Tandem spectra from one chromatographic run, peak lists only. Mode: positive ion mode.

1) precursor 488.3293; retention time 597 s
131.044 / 0.040
135.060 / 0.041
144.074 / 0.034
159.969 / 0.036
216.918 / 0.034
226.951 / 0.064
236.159 / 0.033
276.160 / 0.033
288.923 / 0.059
327.208 / 0.039
350.784 / 0.034
352.904 / 0.049
367.100 / 0.041
379.324 / 0.067
404.240 / 0.034
425.187 / 0.038
442.227 / 0.034
443.207 / 0.034
447.298 / 0.045
450.344 / 0.035
454.242 / 0.036
464.900 / 0.036
465.196 / 0.033
471.304 / 0.041
474.373 / 0.034
477.329 / 0.068
485.291 / 0.057
485.359 / 0.047
486.257 / 0.034
486.290 / 0.038
486.453 / 0.036
488.331 / 1.000

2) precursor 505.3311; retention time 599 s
60.985 / 0.104
116.074 / 0.115
163.045 / 0.073
165.036 / 0.094
203.103 / 0.083
207.099 / 0.075
208.097 / 0.083
221.044 / 0.086
223.126 / 0.088
247.978 / 0.090
255.157 / 0.088
256.300 / 0.092
262.172 / 0.123
264.940 / 0.073
270.317 / 0.096
298.261 / 0.083
320.862 / 0.067
346.125 / 0.104
349.097 / 0.094
352.893 / 0.077
367.253 / 0.083
375.214 / 0.090
388.843 / 0.071
417.180 / 0.094
434.181 / 0.077
441.334 / 0.073
442.336 / 0.073
467.341 / 0.109
502.408 / 0.077
503.312 / 0.180
503.536 / 0.083
503.796 / 0.079
505.328 / 1.000

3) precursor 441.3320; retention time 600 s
105.064 / 0.044
139.152 / 0.035
143.089 / 0.048
184.117 / 0.047
189.011 / 0.038
209.204 / 0.051
211.149 / 0.039
214.946 / 0.039
215.145 / 0.035
226.949 / 0.077
231.087 / 0.044
243.939 / 0.043
288.914 / 0.081
305.901 / 0.040
306.894 / 0.059
325.321 / 0.035
329.241 / 0.092
357.154 / 0.045
370.169 / 0.035
371.156 / 0.099
372.157 / 0.039
372.905 / 0.039
374.043 / 0.055
406.725 / 0.042
411.323 / 0.044
420.370 / 0.036
425.349 / 0.035
427.357 / 0.039
438.233 / 0.042
438.295 / 0.042
438.499 / 0.060
438.785 / 0.043
439.252 / 0.044
439.350 / 0.078
439.771 / 0.050
441.335 / 1.000

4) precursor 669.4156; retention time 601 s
140.084 / 0.074
158.964 / 0.072
174.157 / 0.075
183.138 / 0.064
200.978 / 0.080
205.062 / 0.085
226.950 / 0.064
259.910 / 0.070
264.937 / 0.063
277.956 / 0.099
283.250 / 0.070
294.939 / 0.067
313.155 / 0.066
367.280 / 0.074
378.898 / 0.070
384.330 / 0.072
410.475 / 0.077
465.224 / 0.075
477.234 / 0.061
481.548 / 0.070
499.272 / 0.058
519.350 / 0.061
520.385 / 0.078
534.759 / 0.086
554.237 / 0.080
566.208 / 0.061
589.089 / 0.059
593.328 / 0.058
604.234 / 0.067
607.354 / 0.066
616.720 / 0.074
637.872 / 0.069
666.406 / 0.099
667.318 / 0.191
667.887 / 0.067
669.413 / 1.000

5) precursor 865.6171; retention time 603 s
113.060 / 0.060
216.923 / 0.056
226.952 / 0.139
280.900 / 0.049
294.939 / 0.051
301.214 / 0.050
333.220 / 0.058
345.174 / 0.056
362.909 / 0.049
362.935 / 0.047
393.693 / 0.051
422.830 / 0.055
457.859 / 0.051
465.214 / 0.076
466.528 / 0.059
503.948 / 0.053
522.619 / 0.051
538.794 / 0.049
550.388 / 0.050
592.839 / 0.051
605.634 / 0.068
660.810 / 0.053
662.830 / 0.048
667.368 / 0.052
730.800 / 0.056
765.384 / 0.048
794.573 / 0.048
796.448 / 0.053
796.802 / 0.050
800.948 / 0.050
802.075 / 0.056
822.183 / 0.053
826.069 / 0.053
852.908 / 0.048
861.658 / 0.055
865.622 / 1.000

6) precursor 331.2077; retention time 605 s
76.034 / 0.082
96.888 / 0.084
111.115 / 0.097
117.959 / 0.092
119.081 / 0.076
131.072 / 0.092
139.987 / 0.071
151.101 / 0.090
181.011 / 0.080
189.090 / 0.113
191.182 / 0.067
199.154 / 0.082
214.080 / 0.076
223.900 / 0.105
243.964 / 0.069
250.997 / 0.069
261.125 / 0.069
263.126 / 0.080
263.204 / 0.097
268.267 / 0.090
271.175 / 0.107
281.177 / 0.086
289.150 / 0.074
290.885 / 0.071
291.878 / 0.073
295.185 / 0.082
303.887 / 0.090
329.196 / 0.328
329.242 / 0.729
329.314 / 0.099
331.209 / 1.000

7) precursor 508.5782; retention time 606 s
136.977 / 0.082
198.189 / 0.071
212.238 / 0.068
226.949 / 0.109
238.898 / 0.055
240.155 / 0.080
270.317 / 0.063
271.323 / 0.061
274.766 / 0.057
296.332 / 0.079
306.894 / 0.106
313.275 / 0.063
353.313 / 0.074
371.807 / 0.066
398.181 / 0.060
441.343 / 0.087
442.153 / 0.058
443.191 / 0.066
463.316 / 0.132
465.244 / 0.060
465.330 / 0.061
465.361 / 0.063
467.354 / 0.124
468.360 / 0.066
471.784 / 0.080
478.780 / 0.091
482.292 / 0.072
487.394 / 0.077
488.488 / 0.087
501.784 / 0.076
505.289 / 0.151
505.337 / 0.168
505.798 / 0.060
506.332 / 0.260
506.786 / 0.057
508.578 / 1.000

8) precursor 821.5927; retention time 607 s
90.974 / 0.076
107.963 / 0.070
158.978 / 0.106
226.954 / 0.118
243.944 / 0.063
256.081 / 0.080
320.863 / 0.058
330.233 / 0.098
342.874 / 0.073
343.191 / 0.066
381.273 / 0.068
385.393 / 0.071
398.229 / 0.075
402.274 / 0.061
413.300 / 0.061
427.037 / 0.066
441.232 / 0.065
457.285 / 0.085
465.214 / 0.066
549.292 / 0.063
564.827 / 0.060
581.961 / 0.091
608.892 / 0.068
683.217 / 0.073
684.138 / 0.060
686.180 / 0.063
688.852 / 0.061
689.469 / 0.068
717.458 / 0.065
726.797 / 0.058
727.441 / 0.061
754.449 / 0.080
757.473 / 0.055
758.475 / 0.047
777.842 / 0.066
821.597 / 1.000

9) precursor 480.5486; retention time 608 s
114.133 / 0.061
176.057 / 0.049
209.115 / 0.054
219.116 / 0.055
228.276 / 0.054
242.285 / 0.046
256.262 / 0.050
256.297 / 0.053
270.314 / 0.066
285.728 / 0.045
285.883 / 0.054
293.731 / 0.079
351.180 / 0.050
365.805 / 0.050
432.272 / 0.067
441.320 / 0.134
442.328 / 0.049
449.727 / 0.054
457.336 / 0.045
461.183 / 0.053
477.252 / 0.045
477.409 / 0.049
478.276 / 0.058
478.466 / 0.046
478.518 / 0.055
478.549 / 0.045
480.548 / 1.000

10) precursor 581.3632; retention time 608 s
127.040 / 0.064
141.047 / 0.076
158.968 / 0.099
159.967 / 0.081
171.061 / 0.066
171.093 / 0.088
184.891 / 0.063
198.082 / 0.081
243.936 / 0.081
285.200 / 0.071
297.296 / 0.063
306.199 / 0.068
306.898 / 0.053
309.258 / 0.060
311.003 / 0.066
362.922 / 0.064
375.190 / 0.055
379.916 / 0.071
423.228 / 0.060
430.907 / 0.051
439.328 / 0.093
443.342 / 0.074
447.343 / 0.058
507.297 / 0.060
515.344 / 0.063
522.604 / 0.083
533.301 / 0.058
541.339 / 0.078
548.336 / 0.088
554.332 / 0.071
556.903 / 0.069
562.596 / 0.076
579.325 / 0.073
579.425 / 0.056
581.366 / 1.000

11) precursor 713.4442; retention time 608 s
159.970 / 0.110
160.968 / 0.099
183.206 / 0.105
207.105 / 0.121
226.948 / 0.170
228.947 / 0.087
247.922 / 0.101
312.839 / 0.078
352.352 / 0.090
362.921 / 0.054
384.881 / 0.096
437.165 / 0.078
438.194 / 0.078
442.881 / 0.083
444.855 / 0.065
466.366 / 0.112
467.066 / 0.092
475.927 / 0.105
491.299 / 0.085
498.295 / 0.087
498.335 / 0.092
547.143 / 0.112
559.315 / 0.094
576.758 / 0.108
578.088 / 0.078
621.777 / 0.126
622.781 / 0.101
649.452 / 0.085
667.728 / 0.094
679.414 / 0.099
682.390 / 0.087
689.762 / 0.081
695.409 / 0.087
704.065 / 0.114
711.453 / 0.094
713.441 / 1.000

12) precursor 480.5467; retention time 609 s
106.950 / 0.079
207.027 / 0.061
231.072 / 0.074
242.285 / 0.059
247.985 / 0.089
253.783 / 0.086
256.157 / 0.071
258.990 / 0.069
270.222 / 0.087
276.921 / 0.089
309.881 / 0.076
310.305 / 0.062
333.104 / 0.082
343.150 / 0.059
371.154 / 0.076
373.232 / 0.087
412.118 / 0.059
413.233 / 0.082
413.263 / 0.111
441.335 / 0.129
456.174 / 0.059
477.773 / 0.074
478.326 / 0.049
480.548 / 1.000

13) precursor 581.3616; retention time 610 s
110.060 / 0.055
140.084 / 0.060
162.939 / 0.060
171.064 / 0.065
175.138 / 0.058
184.104 / 0.062
199.089 / 0.068
230.123 / 0.079
235.169 / 0.048
241.276 / 0.053
243.943 / 0.066
259.118 / 0.048
263.139 / 0.060
300.279 / 0.054
310.914 / 0.054
311.294 / 0.064
311.923 / 0.051
339.928 / 0.050
353.219 / 0.057
397.228 / 0.064
440.308 / 0.054
443.257 / 0.062
446.898 / 0.062
466.825 / 0.048
541.449 / 0.068
544.380 / 0.051
554.322 / 0.061
564.419 / 0.051
578.346 / 0.053
578.382 / 0.084
578.628 / 0.051
578.831 / 0.080
579.284 / 0.053
579.348 / 0.129
579.835 / 0.048
581.361 / 1.000

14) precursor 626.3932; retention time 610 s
158.962 / 0.167
179.915 / 0.176
186.094 / 0.260
287.149 / 0.233
288.149 / 0.172
294.153 / 0.172
294.943 / 0.185
311.296 / 0.207
312.296 / 0.176
319.214 / 0.185
329.246 / 0.172
340.343 / 0.181
352.901 / 0.339
353.084 / 0.189
373.189 / 0.242
389.227 / 0.255
392.190 / 0.185
420.889 / 0.172
458.276 / 0.167
492.287 / 0.194
494.290 / 0.185
506.244 / 0.189
520.582 / 0.167
535.270 / 0.172
540.398 / 0.167
564.304 / 0.172
582.306 / 0.203
582.397 / 0.225
621.311 / 0.185
622.311 / 0.176
623.312 / 0.626
623.869 / 0.172
624.317 / 0.304
624.613 / 0.357
624.814 / 0.172
626.394 / 1.000

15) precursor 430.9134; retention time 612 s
109.100 / 0.200
128.117 / 0.050
148.002 / 0.052
149.096 / 0.047
158.962 / 0.128
169.166 / 0.056
175.117 / 0.045
176.138 / 0.063
185.118 / 0.050
205.199 / 0.058
218.204 / 0.053
226.952 / 1.000
235.055 / 0.052
250.083 / 0.049
250.956 / 0.044
267.975 / 0.046
272.192 / 0.049
294.934 / 0.086
305.135 / 0.044
311.296 / 0.051
362.925 / 0.107
371.168 / 0.048
393.367 / 0.091
411.361 / 0.136
412.367 / 0.058
424.256 / 0.047
427.241 / 0.049
427.358 / 0.070
428.364 / 0.136
429.255 / 0.236
429.310 / 0.112
429.351 / 0.071

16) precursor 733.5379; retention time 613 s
157.097 / 0.081
158.964 / 0.083
158.982 / 0.088
163.117 / 0.064
226.950 / 0.073
238.911 / 0.070
245.125 / 0.068
261.135 / 0.073
263.126 / 0.078
265.171 / 0.068
266.238 / 0.068
301.180 / 0.064
306.906 / 0.073
314.142 / 0.070
354.163 / 0.071
379.918 / 0.083
430.905 / 0.119
444.873 / 0.142
460.871 / 0.078
477.269 / 0.071
498.896 / 0.071
500.394 / 0.078
522.294 / 0.071
522.594 / 0.102
530.854 / 0.086
564.722 / 0.078
570.736 / 0.071
590.617 / 0.156
664.486 / 0.068
665.759 / 0.081
668.953 / 0.100
671.426 / 0.086
672.427 / 0.076
730.778 / 0.080
731.327 / 0.066
733.542 / 1.000

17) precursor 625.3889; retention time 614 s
133.098 / 0.060
193.030 / 0.057
226.950 / 0.182
239.151 / 0.049
264.228 / 0.063
271.152 / 0.064
273.030 / 0.050
281.869 / 0.049
287.308 / 0.051
296.336 / 0.064
311.289 / 0.176
332.886 / 0.054
340.363 / 0.058
356.910 / 0.053
371.055 / 0.054
420.881 / 0.055
424.904 / 0.058
431.900 / 0.049
438.289 / 0.071
458.771 / 0.067
486.787 / 0.058
490.143 / 0.051
502.872 / 0.053
520.590 / 0.062
560.794 / 0.059
583.388 / 0.049
591.377 / 0.048
593.339 / 0.049
595.139 / 0.054
622.315 / 0.093
622.456 / 0.087
622.542 / 0.059
622.647 / 0.049
623.382 / 0.098
623.645 / 0.050
625.389 / 1.000

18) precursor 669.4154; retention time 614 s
145.925 / 0.060
214.127 / 0.066
226.128 / 0.046
226.951 / 0.113
228.029 / 0.057
230.927 / 0.060
233.077 / 0.049
242.924 / 0.049
268.967 / 0.102
270.251 / 0.052
311.298 / 0.054
360.314 / 0.049
373.209 / 0.065
377.837 / 0.049
430.924 / 0.048
455.273 / 0.049
465.214 / 0.048
474.273 / 0.064
494.582 / 0.060
509.824 / 0.058
520.549 / 0.050
536.795 / 0.053
537.414 / 0.058
543.424 / 0.062
620.498 / 0.056
625.376 / 0.048
629.385 / 0.073
631.494 / 0.056
632.430 / 0.054
636.375 / 0.081
648.681 / 0.054
665.903 / 0.050
666.355 / 0.060
666.391 / 0.058
667.399 / 0.114
669.419 / 1.000

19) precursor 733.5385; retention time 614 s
158.960 / 0.104
177.128 / 0.111
186.892 / 0.100
216.921 / 0.104
226.952 / 0.264
239.178 / 0.097
306.091 / 0.111
362.927 / 0.093
367.146 / 0.093
371.166 / 0.090
391.197 / 0.086
393.302 / 0.093
394.867 / 0.086
430.891 / 0.090
452.377 / 0.086
460.832 / 0.090
467.535 / 0.093
484.344 / 0.093
498.405 / 0.086
512.862 / 0.134
527.845 / 0.100
586.835 / 0.088
590.844 / 0.090
595.391 / 0.097
601.195 / 0.095
645.166 / 0.097
652.717 / 0.109
663.486 / 0.086
667.450 / 0.086
668.793 / 0.095
695.461 / 0.116
699.482 / 0.090
700.346 / 0.088
723.201 / 0.097
730.423 / 0.097
733.541 / 1.000

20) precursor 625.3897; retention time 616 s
158.969 / 0.067
184.888 / 0.060
197.175 / 0.071
200.947 / 0.065
200.967 / 0.071
207.093 / 0.080
216.918 / 0.061
218.930 / 0.062
285.957 / 0.058
286.068 / 0.060
290.153 / 0.061
311.165 / 0.055
311.300 / 0.085
341.339 / 0.062
357.147 / 0.055
369.159 / 0.060
388.332 / 0.077
447.218 / 0.062
463.245 / 0.058
466.296 / 0.058
474.811 / 0.057
490.377 / 0.070
509.136 / 0.077
522.585 / 0.109
537.367 / 0.060
554.838 / 0.057
555.316 / 0.064
561.416 / 0.067
571.973 / 0.061
589.524 / 0.060
606.276 / 0.061
622.307 / 0.137
622.359 / 0.131
622.686 / 0.070
623.367 / 0.147
625.394 / 1.000

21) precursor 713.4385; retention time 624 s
149.026 / 0.119
200.958 / 0.071
220.876 / 0.082
235.138 / 0.071
244.854 / 0.092
255.224 / 0.078
277.236 / 0.107
279.129 / 0.082
294.929 / 0.068
352.894 / 0.071
362.914 / 0.075
377.195 / 0.076
379.301 / 0.068
389.845 / 0.075
419.235 / 0.131
442.935 / 0.068
463.336 / 0.071
465.244 / 0.068
466.529 / 0.075
466.572 / 0.068
508.149 / 0.078
509.141 / 0.078
515.398 / 0.075
573.851 / 0.082
583.855 / 0.073
602.934 / 0.078
623.750 / 0.068
642.435 / 0.087
643.283 / 0.068
645.446 / 0.068
647.328 / 0.080
672.422 / 0.069
692.425 / 0.073
711.085 / 0.085
711.432 / 0.108
713.440 / 1.000

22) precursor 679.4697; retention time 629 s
158.963 / 0.074
163.114 / 0.066
180.142 / 0.059
195.108 / 0.069
207.122 / 0.065
223.142 / 0.062
226.951 / 0.153
243.937 / 0.073
256.084 / 0.070
362.925 / 0.083
379.917 / 0.090
385.248 / 0.073
398.364 / 0.061
404.934 / 0.092
407.277 / 0.069
430.909 / 0.075
466.543 / 0.063
472.891 / 0.066
477.909 / 0.073
480.554 / 0.098
495.256 / 0.067
499.757 / 0.070
507.328 / 0.062
517.397 / 0.094
519.360 / 0.085
535.346 / 0.070
566.882 / 0.102
592.714 / 0.073
597.944 / 0.062
611.921 / 0.061
634.880 / 0.090
644.381 / 0.062
675.454 / 0.075
677.456 / 0.244
677.872 / 0.062
679.473 / 1.000

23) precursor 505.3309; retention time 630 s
132.097 / 0.149
149.062 / 0.143
156.880 / 0.101
158.962 / 0.135
171.061 / 0.117
184.893 / 0.204
185.050 / 0.109
188.101 / 0.138
226.950 / 0.114
242.276 / 0.098
243.952 / 0.111
252.875 / 0.135
256.310 / 0.135
288.920 / 0.122
320.860 / 0.098
332.396 / 0.127
354.050 / 0.138
354.905 / 0.127
419.925 / 0.114
437.184 / 0.109
437.260 / 0.109
439.144 / 0.141
439.273 / 0.114
441.315 / 0.101
449.802 / 0.127
453.813 / 0.146
461.149 / 0.101
463.254 / 0.106
473.151 / 0.106
490.126 / 0.103
500.919 / 0.122
502.502 / 0.361
503.247 / 0.106
503.321 / 0.212
503.800 / 0.122
505.332 / 1.000

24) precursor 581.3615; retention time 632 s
155.078 / 0.056
158.960 / 0.079
180.107 / 0.056
214.161 / 0.073
226.877 / 0.053
226.951 / 0.095
243.113 / 0.100
243.942 / 0.062
244.937 / 0.055
249.155 / 0.091
252.875 / 0.133
282.321 / 0.055
306.881 / 0.066
311.925 / 0.068
315.173 / 0.057
322.298 / 0.057
331.178 / 0.066
360.729 / 0.053
375.195 / 0.073
379.912 / 0.070
413.266 / 0.057
425.364 / 0.057
435.190 / 0.052
446.873 / 0.052
447.906 / 0.098
456.855 / 0.062
501.498 / 0.061
516.768 / 0.062
526.652 / 0.051
536.274 / 0.060
561.374 / 0.051
578.342 / 0.145
578.421 / 0.071
579.344 / 0.124
579.840 / 0.127
581.363 / 1.000

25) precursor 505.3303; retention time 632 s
107.967 / 0.092
184.889 / 0.144
185.899 / 0.069
187.040 / 0.067
206.018 / 0.086
226.949 / 0.112
230.132 / 0.083
238.256 / 0.081
270.319 / 0.067
274.855 / 0.064
284.297 / 0.133
293.178 / 0.073
301.218 / 0.080
323.085 / 0.095
369.898 / 0.067
371.179 / 0.081
372.164 / 0.081
378.182 / 0.097
385.213 / 0.076
407.324 / 0.067
427.324 / 0.067
440.171 / 0.066
445.251 / 0.078
450.778 / 0.062
462.158 / 0.083
463.185 / 0.066
467.347 / 0.133
468.363 / 0.069
502.332 / 0.062
502.399 / 0.114
502.492 / 0.292
503.252 / 0.069
503.322 / 0.062
503.493 / 0.216
503.810 / 0.114
505.332 / 1.000

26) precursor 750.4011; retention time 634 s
135.002 / 0.093
158.961 / 0.089
158.975 / 0.112
175.946 / 0.097
226.955 / 0.147
242.930 / 0.091
243.945 / 0.089
253.875 / 0.102
267.044 / 0.093
321.234 / 0.102
356.286 / 0.095
361.251 / 0.143
362.929 / 0.097
406.838 / 0.097
408.305 / 0.127
413.269 / 0.151
430.920 / 0.181
466.494 / 0.091
479.263 / 0.104
535.805 / 0.117
542.321 / 0.093
546.352 / 0.093
614.711 / 0.102
655.309 / 0.093
678.314 / 0.091
693.357 / 0.134
705.486 / 0.099
709.384 / 1.000
710.385 / 0.497
711.390 / 0.400
711.933 / 0.108
712.380 / 0.197
746.834 / 0.123
748.366 / 0.097
748.523 / 0.130
750.403 / 0.134

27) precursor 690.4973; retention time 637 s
184.889 / 0.164
208.126 / 0.161
226.950 / 0.486
302.137 / 0.121
324.184 / 0.136
325.178 / 0.164
333.060 / 0.183
356.831 / 0.115
364.185 / 0.127
374.853 / 0.121
375.099 / 0.149
396.201 / 0.164
403.253 / 0.139
420.791 / 0.136
420.885 / 0.173
422.867 / 0.133
430.936 / 0.118
456.289 / 0.164
462.115 / 0.161
472.896 / 0.136
488.884 / 0.127
495.565 / 0.121
506.360 / 0.121
598.898 / 0.130
619.680 / 0.121
622.423 / 0.118
651.863 / 0.130
656.440 / 0.161
658.921 / 0.263
660.780 / 0.118
661.463 / 0.130
673.461 / 0.127
688.418 / 0.217
688.486 / 0.310
688.539 / 0.136
690.505 / 1.000

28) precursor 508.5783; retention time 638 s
112.057 / 0.053
142.937 / 0.047
158.968 / 0.061
171.064 / 0.048
188.997 / 0.049
193.014 / 0.042
217.120 / 0.047
226.945 / 0.051
242.924 / 0.044
243.936 / 0.044
256.304 / 0.055
259.920 / 0.052
279.125 / 0.043
297.186 / 0.044
308.894 / 0.041
318.792 / 0.044
372.180 / 0.042
378.875 / 0.047
381.098 / 0.041
413.263 / 0.060
422.221 / 0.047
442.102 / 0.047
443.215 / 0.046
465.373 / 0.053
467.393 / 0.040
476.752 / 0.040
477.246 / 0.063
479.245 / 0.049
505.336 / 0.229
506.226 / 0.041
506.287 / 0.053
506.336 / 0.102
506.378 / 0.076
506.772 / 0.051
506.804 / 0.048
508.578 / 1.000

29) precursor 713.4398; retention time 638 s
158.959 / 0.058
184.893 / 0.056
204.128 / 0.062
216.927 / 0.120
226.954 / 0.164
228.950 / 0.067
242.887 / 0.058
244.926 / 0.062
305.190 / 0.056
310.912 / 0.065
313.170 / 0.074
320.862 / 0.079
322.978 / 0.062
343.140 / 0.068
344.354 / 0.094
362.933 / 0.077
367.345 / 0.092
411.303 / 0.065
415.171 / 0.064
438.873 / 0.064
440.267 / 0.080
442.874 / 0.080
446.881 / 0.120
464.240 / 0.065
464.897 / 0.058
476.830 / 0.076
515.087 / 0.058
578.351 / 0.073
579.855 / 0.056
584.398 / 0.095
678.433 / 0.064
679.932 / 0.061
710.454 / 0.074
710.516 / 0.065
711.421 / 0.126
713.444 / 1.000

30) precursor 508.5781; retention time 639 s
155.073 / 0.058
172.865 / 0.053
186.086 / 0.046
189.019 / 0.047
197.192 / 0.042
199.089 / 0.052
215.095 / 0.049
226.745 / 0.053
226.958 / 0.091
236.921 / 0.041
270.317 / 0.069
306.896 / 0.081
328.250 / 0.044
331.102 / 0.078
337.741 / 0.044
368.017 / 0.056
370.902 / 0.044
375.211 / 0.051
407.855 / 0.053
428.206 / 0.047
437.194 / 0.051
442.877 / 0.042
443.904 / 0.054
449.790 / 0.049
452.826 / 0.047
465.347 / 0.043
466.385 / 0.050
467.389 / 0.042
469.302 / 0.047
478.788 / 0.044
493.556 / 0.043
498.988 / 0.046
505.333 / 0.225
506.336 / 0.086
506.804 / 0.055
508.580 / 1.000

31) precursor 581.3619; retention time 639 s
122.053 / 0.064
158.978 / 0.081
167.078 / 0.057
214.157 / 0.078
215.090 / 0.077
226.948 / 0.249
227.959 / 0.059
243.119 / 0.072
291.123 / 0.069
296.329 / 0.054
305.131 / 0.062
305.169 / 0.051
305.200 / 0.064
306.908 / 0.062
311.931 / 0.074
349.812 / 0.054
362.930 / 0.108
373.825 / 0.054
379.908 / 0.055
385.193 / 0.058
446.891 / 0.076
484.682 / 0.076
499.282 / 0.065
510.354 / 0.059
514.793 / 0.053
517.332 / 0.072
533.320 / 0.053
541.306 / 0.058
567.081 / 0.061
577.351 / 0.069
578.355 / 0.054
578.548 / 0.062
578.632 / 0.055
579.347 / 0.135
579.462 / 0.064
581.365 / 1.000

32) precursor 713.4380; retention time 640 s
226.953 / 0.085
234.205 / 0.074
240.297 / 0.092
242.930 / 0.081
243.949 / 0.060
263.126 / 0.063
273.142 / 0.069
294.916 / 0.066
294.940 / 0.077
301.170 / 0.079
306.893 / 0.060
349.195 / 0.074
424.900 / 0.071
430.920 / 0.076
434.273 / 0.066
446.882 / 0.068
448.845 / 0.069
463.250 / 0.068
487.200 / 0.082
506.307 / 0.069
507.129 / 0.071
578.878 / 0.089
621.848 / 0.081
630.869 / 0.071
640.470 / 0.061
645.484 / 0.087
646.124 / 0.063
647.420 / 0.063
660.153 / 0.061
680.389 / 0.124
695.094 / 0.081
710.153 / 0.106
710.423 / 0.064
711.319 / 0.068
711.408 / 0.176
713.446 / 1.000

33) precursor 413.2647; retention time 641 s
107.980 / 0.019
126.923 / 0.026
127.022 / 0.024
151.147 / 0.024
152.147 / 0.018
169.101 / 0.025
171.116 / 0.020
175.152 / 0.019
179.141 / 0.021
183.101 / 0.019
191.006 / 0.020
191.146 / 0.024
201.159 / 0.022
213.173 / 0.018
218.921 / 0.020
274.258 / 0.019
278.979 / 0.019
280.994 / 0.020
281.217 / 0.021
284.240 / 0.022
296.343 / 0.018
298.227 / 0.020
301.138 / 0.063
326.237 / 0.022
371.161 / 0.038
372.164 / 0.027
373.459 / 0.019
381.938 / 0.022
396.395 / 0.022
398.357 / 0.025
411.236 / 0.021
411.306 / 0.025
411.467 / 0.021
411.654 / 0.033
411.752 / 0.019
413.267 / 1.000

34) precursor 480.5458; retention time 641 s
184.109 / 0.039
228.228 / 0.075
235.126 / 0.037
242.236 / 0.045
242.285 / 0.052
243.938 / 0.053
256.259 / 0.072
256.293 / 0.038
271.136 / 0.048
280.970 / 0.054
282.819 / 0.040
297.821 / 0.037
298.925 / 0.050
326.342 / 0.047
344.136 / 0.040
344.852 / 0.041
358.762 / 0.043
371.154 / 0.037
383.231 / 0.048
385.244 / 0.041
390.918 / 0.041
400.197 / 0.053
412.232 / 0.041
439.287 / 0.070
441.302 / 0.128
443.306 / 0.037
444.797 / 0.044
445.772 / 0.040
448.217 / 0.048
460.952 / 0.043
463.271 / 0.046
463.387 / 0.038
477.294 / 0.039
478.293 / 0.080
478.785 / 0.039
480.548 / 1.000

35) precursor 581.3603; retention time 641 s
107.969 / 0.056
155.068 / 0.056
157.062 / 0.067
158.963 / 0.119
174.933 / 0.056
184.884 / 0.063
199.098 / 0.086
226.247 / 0.056
270.995 / 0.059
289.929 / 0.059
346.321 / 0.067
356.827 / 0.070
359.204 / 0.063
362.928 / 0.067
363.946 / 0.071
379.910 / 0.084
411.214 / 0.064
426.699 / 0.078
430.284 / 0.058
433.378 / 0.073
468.892 / 0.059
498.725 / 0.060
500.946 / 0.070
511.339 / 0.059
521.585 / 0.078
527.146 / 0.062
535.095 / 0.074
544.344 / 0.060
547.827 / 0.067
548.326 / 0.070
565.432 / 0.077
572.335 / 0.060
578.341 / 0.126
578.485 / 0.066
579.334 / 0.095
581.363 / 1.000

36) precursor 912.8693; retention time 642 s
110.100 / 0.062
158.962 / 0.136
216.917 / 0.056
226.953 / 0.118
242.926 / 0.103
243.949 / 0.064
249.165 / 0.067
279.012 / 0.058
311.235 / 0.054
362.914 / 0.055
371.273 / 0.055
394.033 / 0.054
409.960 / 0.059
443.899 / 0.069
494.562 / 0.353
495.251 / 0.056
495.570 / 0.082
508.580 / 0.067
509.580 / 0.059
510.880 / 0.068
520.572 / 0.059
522.595 / 1.000
523.597 / 0.323
524.601 / 0.094
595.119 / 0.069
601.373 / 0.144
640.414 / 0.056
694.149 / 0.067
707.306 / 0.058
744.607 / 0.059
799.625 / 0.065
835.478 / 0.064
907.659 / 0.060
909.647 / 0.105
910.561 / 0.055
910.642 / 0.067

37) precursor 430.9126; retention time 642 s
46.901 / 0.057
103.062 / 0.065
107.086 / 0.056
131.083 / 0.062
142.065 / 0.078
143.084 / 0.077
144.103 / 0.113
149.021 / 0.062
158.967 / 0.200
165.093 / 0.123
184.890 / 0.125
185.137 / 0.064
205.008 / 0.056
207.114 / 0.091
226.952 / 1.000
226.990 / 0.069
227.959 / 0.062
253.196 / 0.078
311.297 / 0.125
312.296 / 0.091
320.858 / 0.065
362.914 / 0.104
363.069 / 0.061
387.019 / 0.061
392.115 / 0.059
393.207 / 0.065
396.225 / 0.094
396.280 / 0.064
412.376 / 0.051
413.378 / 0.078
423.256 / 0.057
427.242 / 0.117
428.253 / 0.057
428.284 / 0.224
429.263 / 0.212
429.388 / 0.064

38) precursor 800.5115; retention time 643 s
135.007 / 0.054
151.076 / 0.080
158.965 / 0.081
202.173 / 0.058
226.951 / 0.198
228.971 / 0.054
233.086 / 0.071
237.151 / 0.065
243.939 / 0.136
259.923 / 0.064
285.039 / 0.063
335.254 / 0.062
339.171 / 0.119
355.659 / 0.081
362.922 / 0.100
364.279 / 0.067
381.911 / 0.056
399.198 / 0.059
413.257 / 0.116
426.276 / 0.072
427.290 / 0.058
430.917 / 0.081
442.872 / 0.072
459.220 / 0.114
522.627 / 0.060
594.837 / 0.059
596.027 / 0.062
613.393 / 0.095
614.425 / 0.062
642.127 / 0.058
660.332 / 0.074
661.809 / 0.065
796.920 / 0.059
797.179 / 0.069
798.506 / 0.103
800.515 / 1.000

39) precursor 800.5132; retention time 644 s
90.977 / 0.060
132.108 / 0.066
146.132 / 0.077
158.964 / 0.077
160.965 / 0.057
193.925 / 0.062
206.879 / 0.066
226.951 / 0.233
270.982 / 0.074
339.851 / 0.069
340.172 / 0.068
362.924 / 0.088
413.271 / 0.221
414.266 / 0.089
430.917 / 0.085
441.294 / 0.148
457.370 / 0.060
459.228 / 0.065
498.905 / 0.109
522.597 / 0.208
523.608 / 0.082
543.332 / 0.056
547.828 / 0.060
566.896 / 0.056
592.817 / 0.070
612.211 / 0.056
613.411 / 0.075
634.882 / 0.089
672.247 / 0.082
701.421 / 0.066
705.074 / 0.064
712.758 / 0.056
794.630 / 0.058
796.543 / 0.085
797.921 / 0.056
800.517 / 1.000

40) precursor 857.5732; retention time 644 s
158.962 / 0.053
226.950 / 0.153
228.956 / 0.051
239.924 / 0.050
242.927 / 0.128
243.941 / 0.047
255.151 / 0.047
315.159 / 0.093
316.167 / 0.048
336.842 / 0.063
362.923 / 0.048
378.890 / 0.052
385.178 / 0.048
417.336 / 0.055
427.300 / 0.048
439.285 / 0.344
440.284 / 0.124
441.296 / 1.000
442.115 / 0.057
442.297 / 0.530
443.237 / 0.088
466.528 / 0.162
498.783 / 0.047
514.861 / 0.061
522.578 / 0.070
553.372 / 0.057
566.895 / 0.065
574.375 / 0.049
586.893 / 0.055
638.874 / 0.049
685.466 / 0.058
719.849 / 0.064
849.431 / 0.054
854.563 / 0.054
855.523 / 0.057
857.577 / 0.446

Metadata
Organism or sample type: Cyanobacteria
Acquired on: maXis
Preparation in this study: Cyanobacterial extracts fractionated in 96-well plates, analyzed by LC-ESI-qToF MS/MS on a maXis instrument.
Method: LC-ESI-qToF MS/MS, maXis
Project: Cyanobacteria
